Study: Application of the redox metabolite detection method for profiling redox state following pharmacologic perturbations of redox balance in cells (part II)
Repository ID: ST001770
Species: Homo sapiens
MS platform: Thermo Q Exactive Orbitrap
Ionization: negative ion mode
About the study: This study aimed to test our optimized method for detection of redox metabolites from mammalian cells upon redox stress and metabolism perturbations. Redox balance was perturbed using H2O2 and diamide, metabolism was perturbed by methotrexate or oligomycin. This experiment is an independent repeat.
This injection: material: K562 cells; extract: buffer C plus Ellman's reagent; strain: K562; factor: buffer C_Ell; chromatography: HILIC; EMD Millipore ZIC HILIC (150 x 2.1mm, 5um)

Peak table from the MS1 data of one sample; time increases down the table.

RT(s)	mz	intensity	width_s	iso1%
134	157.087	1.9e5	37	-
134	179.035	1.7e5	9	-
134	183.103	1.5e5	11	-
134	154.087	1.5e5	73	-
134	429.628	1.4e5	6	-
134	561.971	1.4e5	6	-
134	430.131	1.3e5	5	-
134	344.036	1.3e5	6	-
134	145.087	1.3e5	9	-
134	875.626	1.2e5	13	-
134	273.171	1.2e5	6	-
134	240.584	1.2e5	4	-
134	127.077	1.1e5	11	-
134	514.673	1.0e5	7	-
134	557.082	9.9e4	4	43
134	96.977	8.4e4	17	-
134	198.990	8.2e4	17	-
134	261.492	8.1e4	10	-
134	220.147	8.0e4	11	-
134	92.022	7.8e4	11	-
134	272.140	7.6e4	4	-
134	245.933	7.4e4	4	-
134	275.964	7.3e4	9	-
134	112.986	7.2e4	11	-
134	161.046	6.6e4	28	-
134	227.093	6.6e4	6	-
134	833.616	6.2e4	9	-
134	293.918	6.1e4	6	-
134	319.119	5.9e4	9	-
134	243.124	5.9e4	6	-
134	407.131	5.7e4	9	78
134	642.489	5.6e4	6	-
134	225.114	5.6e4	11	-
135	236.039	1.5e5	5	-
135	408.124	1.3e5	7	-
135	487.650	8.4e4	9	-
135	241.145	8.1e4	8	-
136	452.096	4.4e5	9	23
136	279.992	2.9e5	10	-
136	203.558	2.7e5	6	-
136	207.012	2.2e5	9	-
136	185.987	1.7e5	15	-
136	238.128	1.5e5	15	-
136	260.114	1.1e5	4	-
136	548.147	1.1e5	6	-
136	350.151	9.6e4	4	-
136	309.102	8.5e4	9	-
136	229.156	8.2e4	6	-
136	531.086	7.9e4	4	-
136	749.539	7.3e4	11	-
136	501.666	7.2e4	13	-
136	462.287	6.9e4	6	-
136	381.124	6.4e4	11	-
136	331.188	6.2e4	6	-
136	302.991	6.2e4	16	-
136	200.174	6.2e4	11	-
136	261.150	5.9e4	26	-
136	94.068	5.7e4	11	-
136	261.124	5.6e4	9	-
136	545.974	5.6e4	9	-
138	182.046	1.0e6	11	11
138	192.013	6.6e5	11	-
138	236.002	5.8e5	12	10
138	129.050	2.7e5	9	-
138	206.004	2.4e5	11	-
138	515.982	2.1e5	13	-
138	239.056	1.8e5	13	25
138	156.983	1.2e5	13	-
138	167.048	1.0e5	15	-
138	277.029	8.8e4	10	-
138	75.009	8.7e4	58	-
138	169.087	8.7e4	32	-
138	764.520	7.4e4	9	-
138	758.576	6.9e4	13	-
138	261.134	6.7e4	9	-
138	239.968	6.3e4	12	-
138	270.044	5.8e4	9	-
138	90.971	5.6e4	13	-
140	143.980	2.8e5	13	-
140	131.060	2.5e5	15	-
140	197.012	2.4e5	15	-
140	93.035	1.6e5	80	-
140	185.082	1.0e5	43	-
140	137.036	8.5e4	52	-
140	128.993	8.5e4	11	-
140	336.996	6.6e4	11	-
140	75.045	5.8e4	11	-
140	113.061	5.8e4	41	-
142	141.983	8.8e5	15	-
142	126.996	2.7e5	13	-
142	503.982	1.7e5	14	24
142	116.960	1.3e5	71	-
142	423.966	1.1e5	9	-
142	199.010	1.1e5	9	-
142	249.150	8.1e4	84	-
142	480.976	5.9e4	11	-
144	168.013	7.4e5	15	7
144	213.964	9.3e4	9	-
144	765.575	8.7e4	24	-
144	138.015	8.7e4	11	-
144	161.009	7.6e4	15	-
147	203.002	1.1e5	9	-
147	167.058	1.0e5	76	-
147	236.125	8.0e4	17	-
147	112.986	7.2e4	17	-
147	98.025	7.0e4	11	-
147	121.997	6.1e4	9	-
147	155.000	6.0e4	17	-
149	178.984	2.4e5	13	-
149	178.999	2.4e5	19	-
149	373.992	1.1e5	19	-
149	125.024	9.3e4	15	-
149	187.098	9.2e4	45	-
149	228.205	7.3e4	6	-
149	248.973	6.5e4	16	-
149	292.192	6.3e4	17	7
149	213.186	6.2e4	11	-
149	149.097	5.9e4	24	-
149	426.098	5.6e4	15	-
151	172.991	6.7e5	11	-
151	151.040	6.4e5	11	12
151	195.066	3.1e5	13	-
151	206.082	2.2e5	19	-
151	779.569	8.7e4	19	-
151	137.025	8.2e4	13	-
151	94.993	7.4e4	13	-
151	182.964	6.7e4	52	-
151	761.551	6.7e4	19	55
153	138.020	8.3e5	43	8
153	200.002	1.7e5	13	-
153	74.991	1.5e5	82	-
153	171.012	1.2e5	11	-
153	182.082	1.2e5	19	-
153	172.098	7.0e4	13	-
153	335.017	5.9e4	22	-
155	225.077	6.6e4	15	-
155	182.010	6.4e4	17	-
155	121.998	6.0e4	9	-
156	381.982	4.5e5	13	-
157	112.052	2.6e5	86	-
157	150.002	2.5e5	65	-
157	549.951	1.2e5	16	-
157	92.022	1.1e5	52	-
157	182.987	1.1e5	11	-
157	199.098	8.2e4	11	-
157	261.150	6.2e4	4	-
157	166.985	5.7e4	17	-
159	389.987	7.6e4	13	-
159	435.033	5.8e4	15	-
160	178.984	2.5e5	24	-
160	131.071	2.5e5	19	-
160	165.056	1.7e5	15	-
160	227.140	1.2e5	16	-
160	297.244	1.0e5	19	-
160	873.675	6.3e4	19	-
162	74.025	2.0e5	19	-
162	214.049	1.2e5	15	-
162	187.061	8.4e4	22	-
162	220.019	8.3e4	35	-
162	162.993	8.3e4	43	-
162	105.020	7.6e4	32	-
162	484.926	6.3e4	6	-
162	382.985	6.1e4	13	-
162	153.979	5.7e4	13	-
164	513.155	3.8e5	30	31
164	296.083	3.4e5	13	21
164	179.989	3.1e5	63	-
164	179.000	2.6e5	24	-
164	83.014	1.8e5	11	-
164	700.505	8.6e4	13	-
164	223.072	7.5e4	9	-
164	221.068	7.4e4	11	-
164	78.011	6.7e4	43	-
164	593.174	6.1e4	6	-
164	453.099	6.1e4	15	-
164	168.030	5.8e4	26	-
164	135.945	5.7e4	24	-
166	126.012	9.4e5	13	-
166	158.082	5.5e5	19	-
166	128.009	2.6e5	13	-
166	171.066	1.4e5	24	-
166	241.119	1.4e5	13	3
166	135.045	1.3e5	39	-
166	98.025	1.1e5	11	-
166	520.072	1.0e5	13	12
166	444.055	9.7e4	14	-
166	413.942	7.8e4	17	-
166	126.905	7.5e4	11	-
166	204.913	7.5e4	30	-
166	161.046	7.4e4	26	-
166	434.070	7.3e4	35	-
166	82.049	7.0e4	11	-
166	373.066	6.9e4	16	-
166	429.022	6.5e4	14	-
166	742.956	6.3e4	15	-
166	370.973	5.9e4	13	-
167	220.065	5.1e5	16	-
167	380.065	8.1e4	14	-
168	72.009	2.9e5	9	-
168	188.939	1.4e5	54	-
168	238.128	1.2e5	23	17
168	151.993	1.1e5	39	-
168	159.103	8.2e4	30	-
168	242.013	7.2e4	12	-
168	228.932	6.2e4	9	-
168	117.056	6.2e4	15	-
168	358.057	5.8e4	6	-
168	199.983	5.8e4	13	-
168	227.129	5.6e4	5	-
170	284.957	1.6e5	39	-
170	170.009	1.5e5	13	-
170	149.000	1.5e5	19	-
170	219.969	1.3e5	41	-
170	318.065	1.1e5	13	-
170	224.987	7.9e4	12	-
170	384.964	7.3e4	14	31
170	452.968	6.1e4	6	-
170	141.092	6.1e4	9	-
171	310.003	1.1e5	12	-
172	161.989	8.9e5	84	-
172	179.991	2.7e5	80	-
172	171.988	2.5e5	65	-
172	118.005	2.0e5	71	-
172	122.007	1.8e5	39	-
172	209.046	1.7e5	13	-
172	407.002	1.6e5	17	22
172	469.957	1.5e5	33	-
172	306.965	1.3e5	51	-
172	218.985	9.9e4	50	-
172	135.002	9.2e4	45	-
172	192.013	8.3e4	17	-
172	207.139	7.3e4	26	-
172	121.998	7.2e4	9	-
172	166.985	7.1e4	32	-
172	199.961	6.0e4	13	-
172	330.168	5.6e4	6	-
175	397.948	5.4e5	15	20
175	188.093	5.2e5	17	-
175	188.986	3.3e5	11	-
175	262.974	1.8e5	29	-
175	167.989	1.5e5	19	-
175	156.067	1.5e5	17	-
175	254.698	1.3e5	4	-
175	400.163	9.8e4	14	36
175	348.978	7.8e4	14	-
175	130.017	7.4e4	17	-
175	155.108	6.6e4	11	-
175	93.019	6.4e4	9	-
177	101.061	9.4e5	26	-
177	121.030	7.6e5	134	-
177	128.997	4.0e5	101	-
177	134.061	3.7e5	13	-
177	423.124	2.7e5	26	27
177	133.995	1.8e5	63	-
177	181.991	1.8e5	60	-
177	133.087	1.2e5	15	-
177	200.033	1.2e5	13	-
177	201.113	1.0e5	15	-
177	424.023	9.1e4	12	-
177	470.949	8.9e4	8	-
177	213.186	8.1e4	32	-
177	168.050	7.9e4	35	-
177	111.020	6.6e4	13	-
177	335.017	5.7e4	9	-
179	448.966	5.2e5	54	-
179	195.004	3.0e5	75	-
179	125.036	2.4e5	13	-
179	211.058	9.4e4	13	-
179	157.051	7.4e4	15	-
179	412.010	7.1e4	6	-
179	142.051	7.0e4	15	-
179	172.041	6.7e4	11	-
179	135.945	6.6e4	17	-
179	345.146	6.4e4	15	-
179	94.993	6.2e4	11	-
179	313.165	5.8e4	11	-
179	240.025	5.6e4	6	-
180	244.946	1.0e5	12	-
181	121.041	1.0e6	11	6
181	468.954	7.7e5	37	-
181	442.933	3.2e5	14	19
181	188.035	1.8e5	13	-
181	415.008	1.7e5	17	24
181	490.882	1.6e5	35	-
181	122.968	1.5e5	69	-
181	315.079	1.1e5	9	-
181	273.092	8.9e4	13	-
181	465.073	8.8e4	12	16
181	114.056	8.0e4	65	-
181	144.046	7.5e4	13	-
181	298.047	6.5e4	5	-
181	102.064	6.4e4	13	-
181	533.974	5.6e4	19	-
182	275.104	1.1e5	12	-
182	324.949	8.0e4	29	-
183	122.033	1.3e5	13	-
183	163.062	1.2e5	73	-
183	97.983	8.2e4	43	-
183	122.025	7.5e4	45	-
183	343.100	5.8e4	4	-
183	832.612	5.6e4	11	-
184	255.051	6.4e4	12	-
185	366.970	7.0e5	13	-
185	328.152	2.6e5	15	15
185	165.078	1.1e5	13	-
185	206.047	8.8e4	39	-
185	143.916	8.2e4	15	-
185	368.966	8.2e4	12	-
185	220.147	7.7e4	23	-
185	103.999	7.2e4	17	-
188	105.936	1.9e5	13	-
188	415.024	1.6e5	15	25
188	365.082	1.6e5	12	22
188	130.931	1.3e5	22	-
188	123.902	1.3e5	13	-
188	353.032	1.2e5	9	-
188	149.000	1.2e5	9	-
188	250.145	1.1e5	17	-
188	102.056	9.3e4	19	-
188	245.093	8.1e4	11	-
188	185.155	7.8e4	15	-
188	391.005	7.6e4	13	-
188	322.981	6.8e4	15	-
188	320.881	5.8e4	11	-
188	110.025	5.7e4	24	-
190	117.056	5.8e5	28	-
190	224.978	4.1e5	58	11
190	685.205	3.9e5	38	-
190	189.068	2.0e5	26	-
190	599.021	1.9e5	14	30
190	165.997	1.2e5	63	-
190	99.009	1.1e5	32	-
190	404.166	7.6e4	5	-
190	151.001	7.3e4	15	-
190	223.980	7.0e4	45	-
190	533.992	6.4e4	12	-
190	509.146	6.2e4	6	-
190	480.996	6.0e4	9	-
190	277.120	5.6e4	6	-
192	176.021	1.0e6	15	19
192	375.031	7.0e5	14	29
192	127.030	2.8e5	11	-
192	288.109	2.1e5	16	19
192	198.990	2.0e5	15	-
192	729.091	1.8e5	11	-
192	267.124	1.6e5	29	26
192	239.060	1.2e5	37	-
192	398.002	1.2e5	16	-
192	459.327	1.1e5	72	-
192	182.010	9.1e4	15	-
192	134.895	8.2e4	13	-
192	155.108	7.4e4	24	-
192	287.997	6.0e4	11	-
194	176.039	8.2e5	15	-
194	378.989	2.5e5	13	-
194	178.984	2.5e5	11	-
194	111.009	2.2e5	32	-
194	144.067	1.6e5	17	-
194	353.072	1.5e5	11	-
194	414.920	1.3e5	12	-
194	199.983	1.1e5	15	-
194	449.970	1.0e5	39	-
194	165.992	9.9e4	63	-
194	343.096	9.5e4	6	-
194	379.144	9.5e4	22	-
194	262.919	8.8e4	15	-
194	135.002	8.3e4	9	-
194	639.198	8.2e4	34	48
194	235.134	8.1e4	6	-
194	153.959	7.0e4	13	-
194	93.019	6.1e4	11	-
194	121.998	5.6e4	11	-
195	322.908	5.5e5	24	-
195	458.943	1.4e5	13	-
196	216.933	3.5e5	26	-
196	480.891	3.2e5	16	17
196	342.599	2.7e5	15	-
196	440.945	6.4e4	13	-
198	260.923	7.1e5	18	-
198	290.979	4.2e5	16	15
198	382.974	2.9e5	20	22
198	383.966	1.8e5	14	-
198	96.999	1.3e5	58	-
198	133.058	1.3e5	22	-
198	130.015	1.2e5	11	-
198	575.092	1.1e5	13	36
198	230.138	1.0e5	5	-
198	307.989	8.1e4	13	-
198	303.108	8.1e4	6	-
198	460.330	7.0e4	6	-
198	496.865	6.6e4	6	-
198	261.150	6.1e4	11	-
201	151.964	8.3e5	28	-
201	392.986	4.7e5	17	-
201	185.112	1.5e5	80	-
201	242.013	1.4e5	11	-
201	232.119	9.3e4	11	-
201	365.999	6.3e4	6	-
201	335.017	6.1e4	11	-
201	379.992	5.7e4	4	-
